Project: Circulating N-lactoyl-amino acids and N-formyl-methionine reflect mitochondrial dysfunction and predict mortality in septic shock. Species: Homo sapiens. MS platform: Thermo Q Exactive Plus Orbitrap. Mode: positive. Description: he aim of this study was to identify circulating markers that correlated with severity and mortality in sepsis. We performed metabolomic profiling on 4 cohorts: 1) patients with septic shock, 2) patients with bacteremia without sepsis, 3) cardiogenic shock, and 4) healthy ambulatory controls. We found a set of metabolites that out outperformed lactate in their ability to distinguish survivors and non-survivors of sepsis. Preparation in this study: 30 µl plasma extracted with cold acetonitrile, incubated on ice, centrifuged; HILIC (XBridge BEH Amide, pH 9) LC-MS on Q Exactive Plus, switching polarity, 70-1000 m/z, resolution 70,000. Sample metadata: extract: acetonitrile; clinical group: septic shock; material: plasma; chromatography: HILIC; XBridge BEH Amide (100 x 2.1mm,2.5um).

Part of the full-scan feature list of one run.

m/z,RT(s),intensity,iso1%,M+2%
697.915,370,9.1e5,-,-
779.917,370,7.8e5,21,-
533.909,370,7.8e5,-,-
820.920,370,7.6e5,62,-
902.923,370,7.4e5,-,-
646.912,370,7.0e5,-,-
686.436,370,6.8e5,-,-
727.437,370,6.2e5,91,-
602.922,370,6.2e5,-,-
469.448,370,6.1e5,-,-
809.440,370,6.1e5,102,-
439.926,370,5.9e5,-,-
891.444,370,5.8e5,-,-
728.914,370,5.6e5,-,-
950.961,370,5.0e5,-,-
715.958,370,4.5e5,-,-
186.910,370,4.5e5,-,-
522.430,370,4.4e5,-,-
563.431,370,4.2e5,-,-
520.945,370,3.9e5,-,-
128.960,370,3.4e5,-,-
87.217,370,3.1e5,-,-
269.027,370,3.0e5,-,-
788.935,370,3.0e5,-,-
169.980,370,2.9e5,-,-
459.921,370,2.8e5,-,-
575.412,370,2.5e5,-,-
623.954,370,2.4e5,-,-
517.964,370,2.3e5,-,-
93.666,370,2.3e5,-,-
410.904,370,1.9e5,-,-
944.924,370,1.4e5,-,-
919.964,371,1.1e6,56,-
861.921,371,1.0e6,-,-
742.967,371,7.1e5,-,-
650.995,371,6.1e5,-,-
187.008,371,5.7e5,-,-
896.503,371,4.7e5,-,-
604.433,371,4.7e5,-,-
427.945,371,4.2e5,-,-
843.520,371,3.8e5,-,-
272.006,371,3.8e5,-,-
555.000,371,3.6e5,-,-
457.467,371,3.5e5,-,-
824.971,371,3.4e5,-,-
481.915,371,3.4e5,-,-
879.964,371,3.3e5,-,-
354.009,371,3.2e5,-,-
657.415,371,3.0e5,-,-
469.936,371,2.8e5,-,-
546.955,371,2.7e5,-,-
747.000,371,2.6e5,-,-
96.329,371,2.2e5,-,-
269.035,371,2.1e5,-,-
80.769,371,1.8e5,-,-
704.953,373,1.2e6,18,-
684.925,373,4.2e5,-,-
268.966,373,2.9e5,-,-
268.937,373,2.7e5,-,-
587.957,373,1.9e5,-,-
767.938,374,1.5e6,22,-
662.475,374,1.5e6,45,-
691.496,374,1.4e6,-,-
270.977,374,1.3e6,-,-
907.983,374,1.3e6,55,-
703.476,374,1.2e6,-,-
732.497,374,9.5e5,49,-
785.479,374,9.0e5,-,-
720.015,374,8.7e5,-,-
960.965,374,8.3e5,59,-
802.018,374,8.1e5,56,-
867.482,374,7.6e5,157,-
486.489,374,7.2e5,-,-
78.107,374,6.7e5,-,-
879.463,374,6.5e5,-,-
500.992,374,6.2e5,-,-
645.435,374,5.8e5,-,-
84.556,374,5.6e5,-,-
868.957,374,5.4e5,-,-
855.502,374,5.1e5,-,-
949.484,374,4.7e5,182,-
551.952,374,4.2e5,-,-
978.003,374,4.1e5,-,-
510.951,374,3.5e5,-,-
597.511,374,3.3e5,-,-
187.083,374,2.9e5,-,-
925.524,374,2.8e5,-,-
598.990,374,2.7e5,-,-
71.658,374,2.5e5,-,-
669.960,374,2.4e5,-,-
108.249,374,2.4e5,-,-
646.937,374,2.3e5,-,-
978.507,374,2.2e5,-,-
73.551,374,2.0e5,-,-
74.882,374,2.0e5,-,-
476.962,374,2.0e5,-,-
745.655,374,1.7e5,-,-
70.326,374,1.6e5,-,-
75.556,374,1.5e5,-,-
855.000,375,1.4e6,-,-
744.478,375,1.2e6,-,-
660.964,375,1.2e6,-,-
674.456,375,1.2e6,-,-
633.454,375,1.2e6,-,-
773.500,375,1.1e6,-,-
592.452,375,1.0e6,-,-
75.444,375,1.0e6,-,-
638.012,375,9.5e5,52,-
715.457,375,9.3e5,-,-
896.002,375,8.3e5,-,-
884.020,375,7.6e5,62,-
228.992,375,7.3e5,-,-
814.500,375,7.2e5,-,-
797.460,375,7.1e5,67,-
838.462,375,6.9e5,-,-
943.924,375,6.5e5,-,-
679.515,375,6.2e5,-,-
989.984,375,5.7e5,-,-
481.429,375,5.7e5,-,-
937.502,375,4.8e5,-,-
575.977,375,4.2e5,-,-
87.218,375,4.0e5,-,-
444.985,375,3.7e5,-,-
903.423,375,3.7e5,-,-
399.927,375,3.3e5,-,-
633.955,375,3.1e5,-,-
664.997,375,3.0e5,-,-
469.950,375,2.4e5,-,-
787.960,375,2.3e5,-,-
745.624,375,2.2e5,-,-
72.220,375,2.1e5,-,-
560.981,375,2.0e5,-,-
334.956,375,1.7e5,-,-
105.005,376,5.3e5,-,-
253.974,376,2.5e5,-,-
564.933,376,2.5e5,-,-
105.003,376,1.8e5,-,-
318.900,377,5.3e5,-,-
140.068,377,4.4e5,-,-
486.977,378,1.3e6,21,-
441.034,378,1.3e6,21,-
244.079,378,4.6e5,-,-
548.978,378,4.1e5,-,-
570.959,378,3.1e5,-,-
504.010,378,1.9e5,-,-
280.092,378,1.6e5,-,-
695.073,379,1.4e6,-,-
717.055,379,1.0e6,-,-
176.103,379,8.3e5,-,-
155.043,379,7.1e5,-,-
739.037,379,6.5e5,-,-
282.106,379,2.9e5,-,-
159.113,379,2.8e5,-,-
353.023,379,2.6e5,-,-
165.051,379,2.6e5,-,-
262.081,379,2.0e5,30,-
185.032,379,1.5e5,-,-
371.000,379,1.5e5,-,-
261.077,379,1.4e5,-,-
133.061,379,1.3e5,-,-
90.055,379,1.2e5,-,-
186.124,379,1.0e5,-,-
229.050,379,9.8e4,-,-
367.991,379,9.1e4,-,-
202.069,379,6.6e4,-,-
376.142,381,1.3e6,-,-
159.076,381,5.3e5,-,-
148.060,381,4.2e5,-,-
260.124,381,2.3e5,-,-
258.110,381,2.1e5,-,-
157.074,381,2.0e5,-,-
171.096,381,1.8e5,-,-
392.116,381,1.6e5,-,-
227.139,381,1.6e5,-,-
109.060,381,1.5e5,-,-
268.090,381,1.4e5,-,-
217.155,381,1.4e5,-,-
70.065,381,1.3e5,-,-
288.119,381,1.2e5,-,-
288.087,381,8.6e4,-,-
386.124,381,7.6e4,-,-
372.995,381,7.1e4,-,-
144.066,381,5.9e4,-,-
263.124,381,5.5e4,-,-
146.118,382,3.9e5,-,-
95.060,382,1.1e5,-,-
486.865,382,8.3e4,-,-
291.577,382,6.3e4,-,-
82.052,382,6.1e4,-,-
172.072,382,5.7e4,-,-
274.910,383,7.7e5,-,-
78.956,383,1.5e5,-,-
380.874,383,1.5e5,-,-
464.883,383,5.7e4,-,-
486.839,383,5.1e4,-,-
654.829,383,4.6e4,-,-
162.113,384,7.8e5,9,-
340.882,384,2.8e5,-,-
205.082,384,2.4e5,-,-
402.882,384,1.4e5,-,-
203.561,384,8.1e4,-,-
250.892,384,7.7e4,-,-
229.155,384,5.7e4,-,-
184.920,384,5.5e4,-,-
146.926,384,5.4e4,-,-
548.865,384,4.9e4,-,-
87.055,384,4.5e4,-,-
171.169,385,7.9e5,6,-
257.074,385,7.6e5,9,-
279.056,385,3.0e5,-,-
129.139,385,2.1e5,-,-
257.062,385,1.9e5,-,-
301.038,385,1.8e5,-,-
279.044,385,9.9e4,-,-
323.020,385,9.0e4,-,-
424.864,385,8.4e4,-,-
153.159,385,8.3e4,-,-
158.081,385,7.4e4,-,-
552.810,385,4.7e4,-,-
393.119,387,1.2e6,-,-
191.066,387,5.1e5,-,-
624.183,387,3.7e5,29,-
371.187,387,2.0e5,-,-
262.104,387,2.0e5,-,-
213.048,387,1.9e5,-,-
337.153,387,1.6e5,-,-
246.109,387,1.5e5,-,-
290.600,387,1.4e5,-,-
399.127,387,1.2e5,-,-
580.193,387,1.2e5,24,-
288.004,387,8.5e4,-,-
284.085,387,8.1e4,-,-
237.096,387,7.9e4,-,-
245.113,387,7.8e4,-,-
235.030,387,7.6e4,-,-
646.165,387,6.6e4,-,-
89.042,387,6.1e4,-,-
276.191,387,5.7e4,-,-
291.012,387,5.4e4,-,-
329.031,387,5.2e4,-,-
253.573,388,7.2e4,-,-
360.150,388,7.0e4,-,-
259.140,388,6.8e4,-,-
145.097,389,1.6e5,-,-
368.002,389,1.5e5,-,-
111.055,389,1.5e5,-,-
342.016,389,1.5e5,-,-
506.140,389,1.0e5,-,-
108.056,389,9.2e4,-,-
320.035,390,3.8e5,-,-
365.203,390,2.4e5,-,-
484.158,390,1.8e5,23,-
371.223,390,1.3e5,-,-
139.087,390,5.0e4,-,-
311.124,390,4.9e4,-,-
298.053,392,1.5e6,8,9
204.913,392,4.5e5,-,-
276.119,392,3.0e5,-,-
70.065,392,3.0e5,-,-
166.916,392,1.3e5,-,-
97.040,392,7.4e4,-,-
99.067,392,7.2e4,-,-
260.074,392,7.1e4,-,-
479.202,392,4.5e4,-,-
191.103,393,1.2e6,-,-
249.108,393,1.1e6,9,-
284.870,393,7.3e5,-,-
205.118,393,6.8e5,9,-
382.837,393,5.9e5,-,-
84.044,393,5.6e5,-,-
116.071,393,5.1e5,6,-
306.852,393,3.9e5,-,-
404.819,393,3.5e5,-,-
132.077,393,3.5e5,-,-
183.965,393,3.3e5,-,-
246.924,393,3.2e5,-,-
114.066,393,3.2e5,-,-
137.983,393,3.1e5,-,-
161.129,393,2.9e5,9,7
230.116,393,2.9e5,-,-
124.087,393,2.7e5,7,-
317.056,393,2.6e5,13,-
362.151,393,2.4e5,-,-
435.017,393,2.0e5,-,-
144.982,393,1.9e5,-,-
85.040,393,1.9e5,-,-
144.934,393,1.8e5,-,-
319.111,393,1.7e5,-,-
426.801,393,1.7e5,-,-
538.183,393,1.5e5,35,-
264.884,393,1.5e5,-,-
681.204,393,1.4e5,-,-
180.894,393,1.4e5,-,-
456.999,393,1.4e5,-,-
346.844,393,1.4e5,-,-
285.119,393,1.3e5,30,-
448.783,393,1.3e5,-,-
238.092,393,1.3e5,-,-
292.103,393,1.2e5,-,-
231.098,393,1.2e5,-,-
106.050,393,1.0e5,-,-
158.913,393,1.0e5,-,-
256.300,393,1.0e5,-,-
119.090,393,1.0e5,-,-
175.090,393,1.0e5,-,-
388.855,393,9.7e4,-,-
348.070,393,9.6e4,-,-
324.150,393,9.3e4,-,-
135.096,393,8.6e4,-,-
217.082,393,8.5e4,-,-
274.092,393,8.5e4,-,-
413.035,393,8.0e4,-,-
292.114,393,7.5e4,-,-
72.081,393,7.5e4,-,-
136.062,393,7.0e4,-,-
478.980,393,7.0e4,-,-
113.071,393,6.8e4,-,-
115.050,393,6.6e4,-,-
134.118,393,6.2e4,-,-
341.106,393,6.2e4,-,-
348.135,393,6.0e4,-,-
309.130,393,5.8e4,-,-
329.156,393,5.7e4,-,-
286.866,393,5.7e4,-,-
480.186,393,5.6e4,-,-
300.844,393,5.4e4,-,-
101.035,393,4.9e4,-,-
89.071,393,4.8e4,-,-
214.032,393,4.8e4,-,-
120.011,393,4.8e4,-,-
143.118,394,6.3e5,7,-
125.071,394,1.5e5,-,-
412.816,394,8.7e4,-,-
262.176,394,7.9e4,-,-
137.071,394,6.5e4,-,-
328.927,394,6.5e4,-,-
126.055,394,5.2e4,-,-
128.107,394,4.8e4,-,-
75.055,395,3.6e5,-,-
270.885,395,1.8e5,-,-
286.916,395,1.6e5,-,-
310.877,395,1.3e5,-,-
352.888,395,9.2e4,-,-
122.081,397,7.7e5,-,-
234.918,397,5.3e5,-,-
274.910,397,2.4e5,-,-
302.135,397,2.2e5,-,-
221.077,397,1.6e5,-,-
250.949,397,1.4e5,-,-
180.088,397,1.3e5,-,-
318.900,397,1.3e5,-,-
133.097,397,9.1e4,-,-
376.849,397,7.3e4,-,-
365.174,398,2.3e5,-,-
318.130,398,2.0e5,-,-
90.091,398,5.5e4,-,-
114.055,399,3.4e5,-,-
127.050,399,2.5e5,-,-
88.039,399,1.9e5,-,-
159.076,400,1.4e6,-,-
143.082,400,7.7e5,-,-
75.947,400,5.9e5,-,-
78.768,400,4.8e5,-,-
351.013,400,4.1e5,-,-
101.071,400,2.4e5,-,-
124.037,400,2.1e5,-,-
203.103,400,1.1e5,-,-
915.227,401,1.5e6,-,-
88.039,401,1.1e6,-,-
134.045,401,3.0e5,-,-
344.015,401,1.9e5,-,-
101.047,401,1.6e5,-,-
665.075,402,1.5e6,-,-
287.055,402,1.4e6,-,-
114.055,402,1.3e6,-,-
991.119,402,1.2e6,38,-
175.031,402,1.2e6,-,-
73.273,402,1.2e6,-,-
166.026,402,1.1e6,-,-
86.060,402,8.4e5,-,-
390.082,402,6.2e5,-,-
339.035,402,6.2e5,-,-
627.128,402,6.0e5,-,-
328.082,402,5.8e5,-,-
77.800,402,4.9e5,-,-
82.759,402,4.8e5,-,-
146.045,402,4.0e5,-,-
310.071,402,3.7e5,-,-
676.047,402,3.4e5,-,-
429.012,402,3.0e5,-,-
73.399,402,3.0e5,-,-
350.020,402,2.8e5,-,-
205.082,402,2.7e5,-,-
176.055,402,2.6e5,-,-
125.986,402,2.6e5,-,-
74.060,402,2.6e5,-,-
73.563,402,2.6e5,-,-
77.799,402,2.5e5,-,-
73.524,402,2.5e5,-,-
102.052,402,2.3e5,-,-
